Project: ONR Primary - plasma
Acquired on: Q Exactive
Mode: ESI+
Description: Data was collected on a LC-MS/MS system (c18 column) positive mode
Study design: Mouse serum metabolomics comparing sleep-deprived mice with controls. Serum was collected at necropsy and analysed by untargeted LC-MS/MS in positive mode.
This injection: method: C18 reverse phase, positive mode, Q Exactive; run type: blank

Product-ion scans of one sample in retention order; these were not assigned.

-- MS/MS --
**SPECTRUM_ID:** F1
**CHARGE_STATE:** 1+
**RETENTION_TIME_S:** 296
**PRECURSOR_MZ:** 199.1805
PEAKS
- 74.0967 ... 78
- 74.9380 ... 2
- 100.0757 ... 19
- 102.0913 ... 3
- 115.9641 ... 100
- 117.9594 ... 35
- 129.9798 ... 2
- 133.9747 ... 25
- 135.9697 ... 10
- 156.9906 ... 25
- 158.1537 ... 28
- 158.9863 ... 14
- 176.9969 ... 3
- 199.1804 ... 24

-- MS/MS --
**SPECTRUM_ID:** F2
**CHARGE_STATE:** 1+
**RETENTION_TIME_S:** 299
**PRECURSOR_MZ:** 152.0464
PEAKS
- 78.9989 ... 7
- 83.0479 ... 6
- 88.0042 ... 99
- 89.0019 ... 24
- 97.0095 ... 28
- 98.0072 ... 7
- 100.0145 ... 10
- 109.0148 ... 9
- 111.0201 ... 100
- 112.0178 ... 29
- 115.9640 ... 17
- 116.9719 ... 8
- 133.9745 ... 10
- 138.9799 ... 8

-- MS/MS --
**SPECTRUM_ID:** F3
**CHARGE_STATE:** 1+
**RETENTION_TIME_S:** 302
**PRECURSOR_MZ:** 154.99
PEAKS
- 72.9374 ... 21
- 83.0479 ... 16
- 90.0007 ... 79
- 90.9476 ... 14
- 91.0006 ... 41
- 99.0060 ... 32
- 100.0058 ... 18
- 102.0102 ... 13
- 113.0167 ... 100
- 113.9636 ... 43
- 114.0166 ... 40
- 119.9568 ... 12
- 131.9742 ... 14
- 154.9900 ... 12

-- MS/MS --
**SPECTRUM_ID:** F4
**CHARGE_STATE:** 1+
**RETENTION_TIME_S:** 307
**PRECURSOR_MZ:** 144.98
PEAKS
- 62.9295 ... 23
- 103.9555 ... 20
- 121.9661 ... 100
- 131.9617 ... 3
- 144.9821 ... 15

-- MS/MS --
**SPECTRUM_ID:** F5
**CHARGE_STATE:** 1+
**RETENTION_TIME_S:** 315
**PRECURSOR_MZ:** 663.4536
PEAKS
- 57.0703 ... 13
- 59.0497 ... 12
- 73.0288 ... 6
- 115.9640 ... 9
- 170.0466 ... 7
- 327.0792 ... 27
- 383.1409 ... 48
- 439.2044 ... 55
- 495.2639 ... 100
- 551.3300 ... 43
- 607.3901 ... 10

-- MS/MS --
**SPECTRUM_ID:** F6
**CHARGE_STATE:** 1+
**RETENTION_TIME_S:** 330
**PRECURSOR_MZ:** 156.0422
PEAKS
- 72.9375 ... 8
- 74.0968 ... 14
- 74.9378 ... 14
- 91.0004 ... 12
- 91.9642 ... 3
- 92.9479 ... 4
- 113.9636 ... 10
- 114.0166 ... 18
- 115.9640 ... 50
- 116.9724 ... 2
- 130.0630 ... 11
- 132.9911 ... 3
- 133.9751 ... 15
- 156.0421 ... 100

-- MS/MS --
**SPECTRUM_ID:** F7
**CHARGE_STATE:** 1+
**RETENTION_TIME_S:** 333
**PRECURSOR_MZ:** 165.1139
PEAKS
- 59.0609 ... 2
- 83.0605 ... 14
- 123.0792 ... 2
- 123.0920 ... 5
- 124.0869 ... 100
- 125.0713 ... 2
- 142.9670 ... 5
- 148.0869 ... 9
- 165.1139 ... 15

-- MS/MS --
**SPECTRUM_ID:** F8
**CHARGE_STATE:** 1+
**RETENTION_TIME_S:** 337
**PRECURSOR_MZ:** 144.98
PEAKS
- 62.9295 ... 23
- 103.9556 ... 20
- 121.9661 ... 100
- 131.9617 ... 3
- 144.9821 ... 15

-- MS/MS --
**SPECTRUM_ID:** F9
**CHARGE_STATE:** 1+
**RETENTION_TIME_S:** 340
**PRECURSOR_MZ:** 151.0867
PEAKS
- 68.0498 ... 4
- 78.9990 ... 6
- 87.0041 ... 3
- 88.0043 ... 93
- 95.0121 ... 6
- 97.0096 ... 32
- 109.0760 ... 3
- 111.0202 ... 100
- 115.9641 ... 15
- 116.9720 ... 2
- 120.0255 ... 2
- 133.9746 ... 11
- 138.9800 ... 9
- 151.0867 ... 16

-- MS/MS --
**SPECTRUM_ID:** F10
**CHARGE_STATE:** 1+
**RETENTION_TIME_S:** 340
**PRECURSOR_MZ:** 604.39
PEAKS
- 87.0440 ... 36
- 106.0672 ... 5
- 115.9640 ... 9
- 121.0646 ... 9
- 163.0758 ... 9
- 177.1273 ... 100
- 207.1012 ... 57
- 263.1637 ... 52

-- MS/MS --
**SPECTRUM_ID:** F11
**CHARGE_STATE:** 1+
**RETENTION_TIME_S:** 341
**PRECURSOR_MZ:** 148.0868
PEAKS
- 64.9277 ... 32
- 105.9537 ... 11
- 107.0605 ... 3
- 108.0557 ... 6
- 123.9644 ... 100
- 124.9681 ... 15
- 137.9801 ... 3
- 148.0869 ... 55

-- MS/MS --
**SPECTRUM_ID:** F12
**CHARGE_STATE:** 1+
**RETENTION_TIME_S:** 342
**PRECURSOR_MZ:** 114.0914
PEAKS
- 57.0340 ... 4
- 58.0656 ... 6
- 69.0450 ... 6
- 70.0291 ... 3
- 70.0655 ... 10
- 72.0447 ... 11
- 72.0811 ... 14
- 74.0603 ... 4
- 79.0544 ... 5
- 86.0602 ... 9
- 86.0965 ... 3
- 96.0444 ... 3
- 96.0808 ... 25
- 114.0914 ... 100

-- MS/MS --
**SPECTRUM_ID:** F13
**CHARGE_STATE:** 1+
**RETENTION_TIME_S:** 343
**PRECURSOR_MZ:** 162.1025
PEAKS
- 80.0496 ... 1
- 94.0651 ... 2
- 119.0603 ... 2
- 120.0557 ... 4
- 121.0760 ... 10
- 122.0712 ... 24
- 122.0838 ... 13
- 134.0709 ... 3
- 135.0916 ... 6
- 136.0869 ... 1
- 138.0662 ... 1
- 145.0759 ... 2
- 147.0786 ... 1
- 162.1026 ... 100

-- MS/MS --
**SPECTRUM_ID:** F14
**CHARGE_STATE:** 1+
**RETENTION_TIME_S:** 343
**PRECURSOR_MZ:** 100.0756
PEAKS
- 55.0547 ... 2
- 56.0500 ... 3
- 57.0452 ... 7
- 58.0656 ... 58
- 59.0608 ... 26
- 60.0448 ... 100
- 72.0447 ... 4
- 72.0811 ... 5
- 82.0652 ... 22
- 83.0241 ... 8
- 100.0756 ... 85

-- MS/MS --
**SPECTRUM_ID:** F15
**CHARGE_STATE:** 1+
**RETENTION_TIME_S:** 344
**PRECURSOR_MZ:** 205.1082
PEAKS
- 72.9381 ... 7
- 113.9637 ... 100
- 122.0713 ... 3
- 123.0553 ... 4
- 131.9742 ... 30
- 154.9902 ... 29
- 162.1025 ... 4
- 163.0859 ... 3
- 163.0978 ... 21
- 164.0810 ... 8
- 164.0929 ... 4
- 177.1140 ... 4
- 188.0815 ... 3
- 205.1066 ... 19

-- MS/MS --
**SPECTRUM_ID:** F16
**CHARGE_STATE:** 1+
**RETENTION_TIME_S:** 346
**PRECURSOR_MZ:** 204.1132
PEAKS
- 72.9373 ... 7
- 90.9477 ... 2
- 112.9667 ... 4
- 113.9637 ... 100
- 121.0760 ... 5
- 127.9793 ... 3
- 131.9742 ... 29
- 154.9902 ... 29
- 162.1025 ... 3
- 163.0980 ... 3
- 204.1134 ... 10

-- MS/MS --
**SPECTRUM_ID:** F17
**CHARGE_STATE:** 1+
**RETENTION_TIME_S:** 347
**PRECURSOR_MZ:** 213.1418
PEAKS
- 90.9033 ... 17
- 129.0479 ... 25
- 130.9330 ... 6
- 131.0272 ... 7
- 131.9298 ... 73
- 145.0428 ... 32
- 148.9433 ... 6
- 149.9405 ... 98
- 167.9507 ... 5
- 172.9565 ... 45
- 179.1000 ... 8
- 195.1312 ... 21
- 197.1105 ... 10
- 213.1419 ... 100

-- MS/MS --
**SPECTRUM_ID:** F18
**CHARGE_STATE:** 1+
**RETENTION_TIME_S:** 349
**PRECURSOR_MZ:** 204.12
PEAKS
- 62.9294 ... 6
- 103.9555 ... 15
- 113.9637 ... 13
- 121.9661 ... 100
- 131.9742 ... 3
- 135.9818 ... 2
- 139.9767 ... 15
- 144.9821 ... 34
- 154.9902 ... 3
- 162.9927 ... 28
- 181.0033 ... 62
- 190.9988 ... 5
- 195.0189 ... 2

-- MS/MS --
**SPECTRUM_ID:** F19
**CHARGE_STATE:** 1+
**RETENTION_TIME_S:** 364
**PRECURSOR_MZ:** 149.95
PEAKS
- 67.9352 ... 5
- 77.9989 ... 23
- 86.0065 ... 16
- 87.0041 ... 100
- 94.0119 ... 5
- 96.0093 ... 7
- 105.9630 ... 7
- 107.9599 ... 5
- 109.0225 ... 7
- 109.9586 ... 4
- 110.0201 ... 43
- 111.9683 ... 4
- 113.9637 ... 27
- 131.9742 ... 11

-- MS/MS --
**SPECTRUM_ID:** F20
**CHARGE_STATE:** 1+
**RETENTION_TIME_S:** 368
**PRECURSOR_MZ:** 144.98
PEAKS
- 62.9295 ... 24
- 103.9556 ... 20
- 121.9662 ... 100
- 122.0192 ... 3
- 131.9617 ... 3
- 144.9821 ... 13

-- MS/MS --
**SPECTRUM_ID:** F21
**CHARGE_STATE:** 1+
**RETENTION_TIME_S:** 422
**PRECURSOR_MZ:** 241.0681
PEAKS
- 62.9195 ... 6
- 159.0656 ... 31
- 181.0471 ... 100
- 241.0683 ... 73

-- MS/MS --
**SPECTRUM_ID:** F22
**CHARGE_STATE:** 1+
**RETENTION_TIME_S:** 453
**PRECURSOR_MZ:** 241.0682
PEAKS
- 67.0458 ... 5
- 70.9511 ... 7
- 84.9599 ... 14
- 144.9576 ... 6
- 146.9845 ... 7
- 159.0652 ... 35
- 181.0473 ... 100
- 200.0002 ... 8
- 241.0687 ... 63

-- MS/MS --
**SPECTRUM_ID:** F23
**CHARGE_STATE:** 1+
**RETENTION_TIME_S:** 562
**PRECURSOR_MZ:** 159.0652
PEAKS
- 55.9349 ... 21
- 56.9427 ... 17
- 57.0340 ... 16
- 72.9374 ... 78
- 90.9477 ... 38
- 113.9637 ... 100
- 117.9594 ... 14
- 128.9507 ... 15
- 130.9664 ... 10
- 131.9742 ... 30
- 135.9454 ... 9
- 141.9587 ... 10
- 148.9770 ... 12
- 154.9901 ... 13

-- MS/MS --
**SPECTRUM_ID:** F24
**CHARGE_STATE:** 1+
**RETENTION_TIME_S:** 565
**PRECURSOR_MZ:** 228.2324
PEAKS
- 76.9014 ... 5
- 87.0265 ... 6
- 174.2015 ... 6
- 200.9175 ... 11
- 228.2319 ... 100

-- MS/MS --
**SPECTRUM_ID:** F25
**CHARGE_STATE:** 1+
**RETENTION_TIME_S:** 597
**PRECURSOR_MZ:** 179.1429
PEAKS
- 56.9653 ... 100
- 72.9373 ... 2
- 97.9913 ... 50
- 113.9637 ... 2
- 116.0019 ... 17
- 139.0179 ... 6
- 155.9747 ... 5
- 179.1429 ... 18

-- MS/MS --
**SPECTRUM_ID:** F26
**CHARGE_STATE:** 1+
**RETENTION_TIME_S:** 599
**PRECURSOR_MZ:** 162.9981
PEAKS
- 80.9314 ... 8
- 80.9451 ... 20
- 82.0139 ... 28
- 84.9597 ... 15
- 100.0243 ... 100
- 116.9661 ... 22
- 118.0350 ... 30
- 121.9578 ... 58
- 122.0712 ... 5
- 123.0403 ... 22
- 139.9820 ... 80
- 140.0298 ... 16
- 141.0512 ... 6
- 145.0397 ... 3

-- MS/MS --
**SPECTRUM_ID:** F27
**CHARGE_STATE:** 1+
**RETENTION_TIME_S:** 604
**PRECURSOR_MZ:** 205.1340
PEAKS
- 76.9640 ... 1
- 110.0602 ... 3
- 113.9637 ... 68
- 116.0525 ... 6
- 123.9546 ... 10
- 128.8895 ... 1
- 131.9743 ... 19
- 140.9819 ... 2
- 141.9785 ... 6
- 154.9908 ... 15
- 163.0981 ... 3
- 164.0811 ... 2
- 164.9812 ... 2
- 205.1336 ... 100

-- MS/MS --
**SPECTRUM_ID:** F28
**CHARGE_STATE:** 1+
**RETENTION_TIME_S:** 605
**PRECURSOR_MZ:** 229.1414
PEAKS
- 88.0758 ... 3
- 91.0298 ... 2
- 211.1257 ... 3
- 214.0554 ... 3
- 229.1411 ... 100

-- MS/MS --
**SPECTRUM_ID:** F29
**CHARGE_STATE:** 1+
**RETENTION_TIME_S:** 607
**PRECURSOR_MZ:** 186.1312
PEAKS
- 61.0108 ... 12
- 62.9294 ... 11
- 75.0263 ... 9
- 79.0211 ... 13
- 84.9598 ... 38
- 88.0215 ... 23
- 93.0367 ... 14
- 95.0158 ... 5
- 101.0598 ... 5
- 103.9557 ... 8
- 121.9662 ... 100
- 144.9824 ... 36
- 145.1042 ... 5
- 163.1152 ... 22

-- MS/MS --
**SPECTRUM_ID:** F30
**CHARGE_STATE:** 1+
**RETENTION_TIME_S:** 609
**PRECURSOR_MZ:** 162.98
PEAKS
- 80.9315 ... 18
- 82.0139 ... 32
- 98.9416 ... 9
- 100.0244 ... 99
- 113.9639 ... 10
- 116.9663 ... 9
- 118.0349 ... 32
- 121.9578 ... 100
- 123.0403 ... 27
- 139.9690 ... 16
- 139.9821 ... 30
- 140.0296 ... 14
- 140.9726 ... 23
- 141.0508 ... 9

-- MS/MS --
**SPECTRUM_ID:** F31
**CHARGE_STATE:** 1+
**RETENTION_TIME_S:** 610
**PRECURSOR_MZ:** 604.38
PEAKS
- 58.9427 ... 2
- 87.0442 ... 34
- 89.0597 ... 3
- 121.0646 ... 18
- 163.0753 ... 12
- 177.1273 ... 100
- 178.1304 ... 3
- 207.1020 ... 46
- 219.1378 ... 6
- 263.1643 ... 49
- 264.1626 ... 3
- 399.3524 ... 3
- 552.0080 ... 3

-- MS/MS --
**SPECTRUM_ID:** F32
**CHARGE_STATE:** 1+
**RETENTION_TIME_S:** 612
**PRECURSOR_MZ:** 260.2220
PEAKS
- 57.0704 ... 3
- 71.0858 ... 2
- 73.0287 ... 8
- 85.1012 ... 2
- 86.0601 ... 2
- 102.0550 ... 22
- 116.0707 ... 65
- 242.2115 ... 3
- 260.2220 ... 100

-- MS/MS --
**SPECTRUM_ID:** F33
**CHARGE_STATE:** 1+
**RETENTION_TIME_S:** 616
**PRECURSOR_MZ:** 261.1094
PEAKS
- 53.9574 ... 3
- 64.9315 ... 3
- 72.9626 ... 4
- 88.0763 ... 3
- 119.8709 ... 4
- 155.9747 ... 14
- 171.0137 ... 4
- 261.1088 ... 100

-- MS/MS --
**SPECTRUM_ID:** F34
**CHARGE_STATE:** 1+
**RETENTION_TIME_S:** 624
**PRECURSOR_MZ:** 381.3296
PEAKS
- 129.0481 ... 23
- 145.0423 ... 26
- 264.2690 ... 3
- 265.2702 ... 3
- 381.3295 ... 100

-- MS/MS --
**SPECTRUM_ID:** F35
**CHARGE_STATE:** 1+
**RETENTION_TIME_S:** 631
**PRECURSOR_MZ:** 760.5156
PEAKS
- 86.0965 ... 5
- 87.0442 ... 3
- 89.0599 ... 4
- 114.9109 ... 2
- 133.0863 ... 4
- 148.0040 ... 100
- 184.0735 ... 38
- 185.0772 ... 6
- 281.2347 ... 2
- 361.8811 ... 3
- 395.2549 ... 4
- 502.2588 ... 12
- 520.2682 ... 4

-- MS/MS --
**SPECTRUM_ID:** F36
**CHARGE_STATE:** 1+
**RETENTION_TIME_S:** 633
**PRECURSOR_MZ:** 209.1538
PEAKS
- 84.9598 ... 2
- 113.9639 ... 2
- 117.9595 ... 100
- 118.9682 ... 4
- 126.9561 ... 4
- 131.9748 ... 3
- 135.9702 ... 24
- 144.9694 ... 6
- 158.9863 ... 18
- 167.0925 ... 2
- 167.9862 ... 9
- 185.9973 ... 9
- 209.1538 ... 52

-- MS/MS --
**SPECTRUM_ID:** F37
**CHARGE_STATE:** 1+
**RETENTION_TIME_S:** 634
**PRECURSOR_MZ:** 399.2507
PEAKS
- 55.0548 ... 29
- 57.0704 ... 68
- 59.0496 ... 5
- 83.0857 ... 31
- 98.9842 ... 17
- 101.0961 ... 53
- 124.9999 ... 6
- 142.1226 ... 5
- 143.0105 ... 18
- 199.0730 ... 100
- 243.0995 ... 3
- 299.1615 ... 32
- 380.3198 ... 4
- 399.2526 ... 4

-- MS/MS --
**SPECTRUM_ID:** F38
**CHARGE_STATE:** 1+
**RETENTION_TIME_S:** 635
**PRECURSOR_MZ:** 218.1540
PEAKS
- 57.0703 ... 2
- 94.8995 ... 1
- 113.9637 ... 1
- 135.9264 ... 14
- 136.9635 ... 1
- 153.9370 ... 18
- 154.9355 ... 1
- 154.9740 ... 1
- 171.9476 ... 1
- 176.9529 ... 8
- 194.9631 ... 1
- 202.1233 ... 1
- 203.1292 ... 3
- 218.1541 ... 100

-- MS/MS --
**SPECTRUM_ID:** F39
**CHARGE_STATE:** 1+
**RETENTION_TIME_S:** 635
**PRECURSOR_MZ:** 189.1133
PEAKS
- 107.0607 ... 3
- 121.0285 ... 3
- 123.9642 ... 9
- 124.9680 ... 3
- 146.9806 ... 4
- 148.0868 ... 17
- 149.0234 ... 100
- 149.0711 ... 2
- 149.0824 ... 4
- 172.0873 ... 5
- 189.1139 ... 28

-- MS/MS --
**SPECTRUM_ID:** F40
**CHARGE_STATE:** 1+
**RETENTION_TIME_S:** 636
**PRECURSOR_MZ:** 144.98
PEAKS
- 62.9295 ... 22
- 103.9556 ... 19
- 121.9661 ... 100
- 131.9617 ... 2
- 144.9821 ... 15

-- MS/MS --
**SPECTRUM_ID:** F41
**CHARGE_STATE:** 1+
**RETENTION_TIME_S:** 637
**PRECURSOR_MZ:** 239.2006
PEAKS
- 55.0547 ... 8
- 69.0702 ... 27
- 81.0701 ... 6
- 83.0856 ... 10
- 85.0285 ... 15
- 89.0597 ... 17
- 95.0855 ... 9
- 99.0441 ... 100
- 101.0963 ... 10
- 111.0803 ... 6
- 127.0753 ... 15
- 139.1117 ... 14
- 221.1897 ... 8
- 239.2007 ... 52

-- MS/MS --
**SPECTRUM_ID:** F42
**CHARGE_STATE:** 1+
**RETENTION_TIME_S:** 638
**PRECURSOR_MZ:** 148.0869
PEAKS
- 64.9276 ... 36
- 105.9538 ... 12
- 107.0604 ... 2
- 123.9644 ... 100
- 124.9681 ... 16
- 137.9802 ... 3
- 148.0869 ... 42

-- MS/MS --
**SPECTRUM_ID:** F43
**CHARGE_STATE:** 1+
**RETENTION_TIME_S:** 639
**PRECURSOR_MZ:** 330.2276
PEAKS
- 103.0391 ... 5
- 137.0088 ... 4
- 153.0035 ... 25
- 155.0191 ... 14
- 171.0140 ... 100
- 178.0346 ... 5
- 185.0294 ... 4
- 194.0298 ... 13
- 221.1026 ... 7
- 223.1179 ... 8
- 239.1128 ... 34
- 246.1341 ... 4
- 262.1290 ... 4
- 307.2114 ... 16

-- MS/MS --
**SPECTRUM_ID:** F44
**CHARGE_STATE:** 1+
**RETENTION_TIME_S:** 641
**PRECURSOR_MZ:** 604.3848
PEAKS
- 87.0442 ... 38
- 121.0648 ... 16
- 163.0755 ... 12
- 177.1275 ... 100
- 178.1307 ... 6
- 207.1017 ... 51
- 208.1051 ... 3
- 219.1383 ... 7
- 263.1641 ... 52
- 264.1680 ... 4

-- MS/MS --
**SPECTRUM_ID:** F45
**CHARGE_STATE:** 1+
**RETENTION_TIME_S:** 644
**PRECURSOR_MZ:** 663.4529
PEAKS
- 57.0705 ... 13
- 59.0497 ... 39
- 73.0288 ... 13
- 87.0441 ... 8
- 89.0599 ... 15
- 234.1749 ... 7
- 327.0788 ... 34
- 383.1402 ... 53
- 439.2064 ... 53
- 488.9157 ... 7
- 495.2664 ... 100
- 496.2666 ... 8
- 551.3298 ... 56
- 607.3946 ... 27

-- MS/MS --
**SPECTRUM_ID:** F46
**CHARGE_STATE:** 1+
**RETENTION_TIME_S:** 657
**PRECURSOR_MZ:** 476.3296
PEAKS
- 50.0756 ... 3
- 57.0704 ... 13
- 61.0935 ... 3
- 89.0598 ... 4
- 195.0754 ... 3
- 222.2585 ... 4
- 235.0524 ... 35
- 261.1129 ... 4
- 291.1137 ... 56
- 347.1769 ... 100
- 348.1813 ... 7
- 403.2386 ... 29
- 459.3006 ... 5
- 460.2934 ... 4

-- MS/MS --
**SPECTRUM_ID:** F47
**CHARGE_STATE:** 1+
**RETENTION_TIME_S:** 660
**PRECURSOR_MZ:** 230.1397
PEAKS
- 102.9548 ... 6
- 107.0604 ... 6
- 118.9489 ... 32
- 119.9570 ... 26
- 120.9648 ... 19
- 136.9599 ... 19
- 137.9935 ... 4
- 143.9808 ... 5
- 147.9520 ... 7
- 148.0868 ... 27
- 165.9629 ... 46
- 188.9783 ... 9
- 189.1139 ... 7
- 230.1405 ... 100

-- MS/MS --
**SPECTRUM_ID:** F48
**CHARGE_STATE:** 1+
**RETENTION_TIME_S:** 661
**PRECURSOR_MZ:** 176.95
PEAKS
- 88.0215 ... 22
- 94.0648 ... 5
- 94.9001 ... 22
- 111.9683 ... 7
- 134.0714 ... 25
- 135.0553 ... 19
- 135.0662 ... 17
- 135.9265 ... 78
- 136.0218 ... 42
- 136.0505 ... 23
- 136.0868 ... 10
- 150.0662 ... 6
- 153.9371 ... 100
- 176.9529 ... 54

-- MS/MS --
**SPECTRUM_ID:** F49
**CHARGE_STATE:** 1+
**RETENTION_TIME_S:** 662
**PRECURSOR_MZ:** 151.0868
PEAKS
- 77.9989 ... 6
- 78.9990 ... 7
- 87.0042 ... 22
- 88.0043 ... 99
- 95.0121 ... 6
- 97.0096 ... 38
- 109.0760 ... 5
- 110.0200 ... 12
- 111.0203 ... 100
- 113.9637 ... 7
- 115.9641 ... 14
- 133.9746 ... 11
- 138.9801 ... 9
- 151.0868 ... 16

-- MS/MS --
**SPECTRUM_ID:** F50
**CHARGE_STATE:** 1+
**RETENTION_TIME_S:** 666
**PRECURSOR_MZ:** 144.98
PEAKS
- 62.9295 ... 21
- 103.9556 ... 19
- 121.9661 ... 100
- 131.9617 ... 2
- 144.9821 ... 16

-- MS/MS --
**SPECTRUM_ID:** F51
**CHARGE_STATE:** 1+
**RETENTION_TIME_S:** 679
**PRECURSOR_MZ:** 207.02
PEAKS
- 115.9641 ... 100
- 116.9725 ... 4
- 129.9797 ... 3
- 133.9746 ... 22
- 156.9907 ... 21
- 165.9909 ... 6
- 184.0015 ... 9
- 207.0175 ... 6

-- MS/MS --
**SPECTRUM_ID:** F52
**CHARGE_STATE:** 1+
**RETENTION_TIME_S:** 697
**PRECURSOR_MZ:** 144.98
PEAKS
- 62.9294 ... 23
- 103.9555 ... 21
- 121.9661 ... 100
- 131.9616 ... 3
- 144.9821 ... 16

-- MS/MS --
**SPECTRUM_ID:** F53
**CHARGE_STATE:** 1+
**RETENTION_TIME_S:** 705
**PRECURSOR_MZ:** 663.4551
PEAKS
- 57.0703 ... 32
- 65.0903 ... 6
- 115.9640 ... 6
- 200.1478 ... 6
- 270.0846 ... 7
- 327.0784 ... 30
- 383.1416 ... 34
- 439.2041 ... 64
- 446.2350 ... 7
- 495.2662 ... 100
- 551.3291 ... 44
- 607.3888 ... 10

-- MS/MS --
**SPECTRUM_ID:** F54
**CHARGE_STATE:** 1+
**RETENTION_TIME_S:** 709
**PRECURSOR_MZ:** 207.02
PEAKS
- 115.9641 ... 100
- 116.9725 ... 4
- 129.9797 ... 3
- 133.9746 ... 21
- 142.9749 ... 2
- 156.9907 ... 21
- 165.9909 ... 7
- 184.0014 ... 9
- 207.0175 ... 5

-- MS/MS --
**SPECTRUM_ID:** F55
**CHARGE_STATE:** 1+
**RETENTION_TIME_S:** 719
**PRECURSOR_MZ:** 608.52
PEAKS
- 55.9970 ... 4
- 56.9672 ... 5
- 91.0835 ... 5
- 209.1180 ... 70
- 237.1122 ... 100
- 293.1757 ... 12
- 305.8098 ... 6
- 501.3709 ... 6

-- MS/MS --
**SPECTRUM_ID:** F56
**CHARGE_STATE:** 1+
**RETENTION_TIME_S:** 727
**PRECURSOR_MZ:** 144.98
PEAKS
- 62.9294 ... 21
- 103.9555 ... 20
- 121.9661 ... 100
- 131.9616 ... 2
- 144.9821 ... 16

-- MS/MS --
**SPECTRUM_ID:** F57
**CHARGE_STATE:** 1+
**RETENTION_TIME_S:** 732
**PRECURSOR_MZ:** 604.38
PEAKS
- 69.9995 ... 4
- 87.0441 ... 46
- 115.9641 ... 13
- 121.0649 ... 12
- 163.0754 ... 7
- 177.1273 ... 100
- 178.1305 ... 4
- 198.1789 ... 3
- 207.1013 ... 52
- 263.1649 ... 43
- 423.3049 ... 3

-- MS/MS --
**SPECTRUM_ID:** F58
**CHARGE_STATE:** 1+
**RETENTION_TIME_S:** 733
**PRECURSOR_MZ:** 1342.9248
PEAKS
- 57.0705 ... 8
- 383.1425 ... 21
- 439.2030 ... 50
- 440.2073 ... 8
- 495.2665 ... 100
- 495.3358 ... 8
- 496.2662 ... 37
- 551.3268 ... 43
- 552.3322 ... 11
- 607.3907 ... 45
- 608.3972 ... 20
- 663.4564 ... 38
- 664.4583 ... 22
- 1185.3688 ... 5

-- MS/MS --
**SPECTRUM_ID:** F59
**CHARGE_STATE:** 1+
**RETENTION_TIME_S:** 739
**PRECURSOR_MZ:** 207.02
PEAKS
- 115.9641 ... 100
- 116.9727 ... 4
- 129.9798 ... 3
- 133.9747 ... 23
- 138.9800 ... 2
- 156.9908 ... 21
- 165.9910 ... 7
- 184.0015 ... 10
- 207.0175 ... 6

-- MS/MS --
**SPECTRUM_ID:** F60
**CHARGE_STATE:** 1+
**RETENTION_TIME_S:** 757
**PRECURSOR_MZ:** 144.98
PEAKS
- 62.9295 ... 22
- 103.9556 ... 24
- 121.9662 ... 100
- 131.9618 ... 3
- 144.9822 ... 15
